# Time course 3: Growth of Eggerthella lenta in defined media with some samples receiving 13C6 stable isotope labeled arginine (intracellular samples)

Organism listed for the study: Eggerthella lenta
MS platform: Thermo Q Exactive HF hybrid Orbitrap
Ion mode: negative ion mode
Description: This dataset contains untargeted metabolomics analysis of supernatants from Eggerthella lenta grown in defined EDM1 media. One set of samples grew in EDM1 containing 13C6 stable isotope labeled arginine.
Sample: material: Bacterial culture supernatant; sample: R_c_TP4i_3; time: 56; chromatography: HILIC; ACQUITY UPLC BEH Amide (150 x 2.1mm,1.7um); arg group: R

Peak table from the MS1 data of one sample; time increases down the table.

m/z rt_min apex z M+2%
231.9953 1.49 2.9e4 - -
318.0444 1.49 2.7e4 - -
221.9029 1.49 2.7e4 - -
261.8925 1.49 2.3e4 - -
143.0350 1.49 1.9e4 - -
184.8899 1.49 1.7e4 - -
112.0405 1.49 1.7e4 - -
146.9446 1.49 1.7e4 - -
156.0303 1.49 1.6e4 - -
145.0700 1.49 1.6e4 - -
143.9520 1.49 1.4e4 - -
204.0515 1.49 1.4e4 - -
390.8381 1.49 1.2e4 - -
171.0776 1.49 1.2e4 - -
154.0147 1.49 1.2e4 - -
128.0618 1.49 1.1e4 - -
159.8868 1.50 6.0e4 - -
267.8482 1.50 4.0e4 - -
95.0252 1.50 3.2e4 - -
267.0472 1.50 3.1e4 - -
351.8679 1.50 2.5e4 - -
141.0016 1.50 2.3e4 - -
268.0313 1.50 2.2e4 - -
114.0196 1.50 2.0e4 - -
91.0003 1.50 1.8e4 - -
118.0299 1.50 1.6e4 - -
150.0019 1.50 1.2e4 - -
101.9410 1.50 1.2e4 - -
138.0561 1.51 1.6e5 - -
182.0460 1.51 4.7e4 - -
285.9087 1.51 4.4e4 - -
205.0354 1.51 3.6e4 - -
172.0253 1.51 2.0e4 - -
189.9404 1.51 1.6e4 - -
302.8989 1.51 1.4e4 - -
342.8536 1.51 1.2e4 - -
193.9323 1.51 1.1e4 - -
90.9871 1.53 4.6e4 - -
185.0820 1.54 2.5e4 - -
216.9806 1.54 2.3e4 - -
93.0346 1.54 1.5e4 - -
137.0244 1.55 1.5e5 1 -
145.0871 1.55 5.0e4 - -
348.8595 1.55 3.9e4 - -
214.8208 1.55 1.9e4 - -
484.7909 1.55 1.9e4 - -
231.9448 1.55 1.7e4 - -
263.8897 1.55 1.7e4 - -
150.9344 1.55 1.5e4 - -
246.8644 1.55 1.4e4 - -
327.8594 1.55 1.2e4 - -
469.8037 1.55 1.2e4 - -
493.8198 1.55 1.1e4 - -
98.9491 1.56 6.0e4 - -
103.9202 1.56 3.8e4 - -
190.9182 1.56 2.5e4 - -
96.0092 1.56 2.1e4 - -
326.8303 1.56 2.0e4 - -
231.9182 1.56 2.0e4 - -
187.0250 1.56 1.5e4 - -
97.0660 1.57 1.0e5 - -
101.0245 1.57 6.2e4 - -
61.9873 1.57 3.5e4 - -
297.8273 1.57 1.5e4 - -
143.9389 1.57 1.3e4 - -
160.0697 1.57 1.2e4 - -
65.0145 1.57 1.1e4 - -
131.0713 1.60 1.1e5 - -
200.0930 1.60 1.3e4 - -
99.0452 1.60 1.2e4 - -
201.0769 1.61 1.4e4 - -
181.9918 1.61 1.4e4 - -
61.9791 1.62 4.1e4 - -
138.8602 1.62 3.6e4 - -
328.2318 1.62 2.9e4 - -
277.8769 1.62 1.7e4 - -
84.9513 1.63 1.7e5 - -
167.9318 1.63 6.5e4 - -
340.8362 1.63 3.7e4 - -
364.8740 1.63 1.5e4 - -
115.0765 1.65 4.9e4 - -
146.9724 1.65 3.4e4 - -
128.8781 1.65 2.1e4 - -
196.9218 1.65 1.9e4 - -
169.9289 1.65 1.9e4 - -
188.8877 1.65 1.8e4 - -
155.0463 1.65 1.6e4 - -
320.8645 1.65 1.5e4 - -
271.9216 1.65 1.3e4 - -
100.9052 1.65 1.2e4 - -
129.0194 1.66 1.5e5 - -
91.0201 1.66 5.7e4 - -
190.9784 1.66 4.4e4 - -
113.0083 1.66 3.7e4 - -
161.8847 1.66 3.2e4 - -
340.8548 1.66 2.4e4 - -
100.9610 1.66 1.9e4 - -
241.9695 1.66 1.7e4 - -
187.9088 1.66 1.5e4 - -
139.0070 1.66 1.4e4 - -
172.9579 1.66 1.3e4 - -
168.9895 1.66 1.2e4 - -
115.0037 1.67 1.6e5 - -
230.9963 1.67 2.8e4 - -
231.9993 1.67 2.6e4 - -
66.0098 1.67 2.0e4 - -
391.8715 1.67 2.0e4 - -
214.9405 1.67 2.0e4 - -
183.0333 1.67 1.6e4 - -
229.1083 1.67 1.6e4 - -
193.9269 1.67 1.4e4 - -
385.8331 1.67 1.1e4 - -
184.9149 1.67 1.1e4 - -
184.0616 1.68 3.7e4 - -
112.9644 1.68 3.2e4 - -
231.8701 1.68 2.9e4 - -
145.0507 1.68 2.2e4 - -
197.0490 1.70 4.4e4 - -
189.1134 1.70 3.3e4 - -
71.0139 1.70 2.5e4 - -
198.1138 1.70 1.9e4 - -
352.8536 1.70 1.2e4 - -
190.9429 1.70 1.1e4 - -
190.8587 1.71 2.0e4 - -
174.0885 1.71 1.7e4 - -
181.0177 1.71 1.6e4 - -
264.9472 1.71 1.4e4 - -
300.2004 1.71 1.1e4 - -
384.8464 1.72 1.3e4 - -
94.9807 1.73 1.4e4 - -
223.9003 1.73 1.2e4 - -
189.8100 1.73 1.1e4 - -
141.8680 1.74 1.3e5 - -
180.8997 1.74 9.3e4 - -
386.8415 1.74 7.5e4 - -
199.8869 1.74 5.5e4 - -
90.9880 1.74 5.4e4 - -
96.9601 1.74 5.0e4 - -
190.8806 1.74 4.5e4 - -
103.9202 1.74 4.4e4 - -
190.9372 1.74 3.6e4 - -
275.8799 1.74 3.5e4 - -
146.9061 1.74 3.3e4 - -
212.0184 1.74 2.9e4 - -
171.0663 1.74 2.4e4 - -
482.7901 1.74 2.1e4 - -
255.0909 1.74 2.1e4 - -
125.8732 1.74 1.6e4 - -
92.9200 1.74 1.6e4 - -
270.9429 1.74 1.2e4 - -
330.8075 1.74 1.2e4 - -
405.8320 1.74 1.1e4 - -
235.9323 1.74 1.1e4 - -
172.0980 1.75 1.2e5 - -
130.0510 1.75 1.1e5 - -
339.8385 1.75 6.1e4 - -
225.8975 1.75 4.8e4 - -
215.8686 1.75 4.5e4 1 71
229.8743 1.75 2.8e4 - -
335.8914 1.75 2.7e4 - -
231.8660 1.75 2.6e4 - -
334.8638 1.75 2.3e4 - -
335.8622 1.75 2.3e4 - -
164.0355 1.75 2.1e4 - -
124.9914 1.75 2.0e4 - -
131.0907 1.75 1.9e4 - -
138.9069 1.75 1.7e4 - -
498.7843 1.75 1.6e4 - -
201.9325 1.75 1.2e4 - -
144.0455 1.77 1.1e5 - -
265.8511 1.77 6.5e4 - -
153.9000 1.77 4.9e4 - -
93.0459 1.77 4.5e4 - -
346.2966 1.77 4.2e4 - -
172.8678 1.77 3.1e4 - -
190.9189 1.77 2.8e4 - -
326.0368 1.77 2.5e4 - -
337.8617 1.77 2.1e4 - -
91.0002 1.77 2.0e4 - -
150.9163 1.77 1.7e4 - -
246.1138 1.77 1.7e4 - -
354.0318 1.77 1.4e4 - -
165.0013 1.77 1.2e4 - -
143.0543 1.77 1.1e4 - -
161.0456 1.78 1.6e4 - -
342.8533 1.78 1.3e4 - -
173.0820 1.79 1.2e5 - -
131.0826 1.79 1.4e4 - -
126.0309 1.79 1.4e4 - -
249.9424 1.79 1.1e4 - -
103.0401 1.80 5.7e4 - -
136.9098 1.80 4.5e4 - -
191.9285 1.80 4.0e4 - -
155.8971 1.80 1.7e4 - -
203.1039 1.81 2.2e4 - -
236.9008 1.81 1.2e4 - -
352.8532 1.81 1.1e4 - -
90.9880 1.84 5.0e4 - -
199.0071 1.84 1.8e4 - -
139.8728 1.84 1.1e4 - -
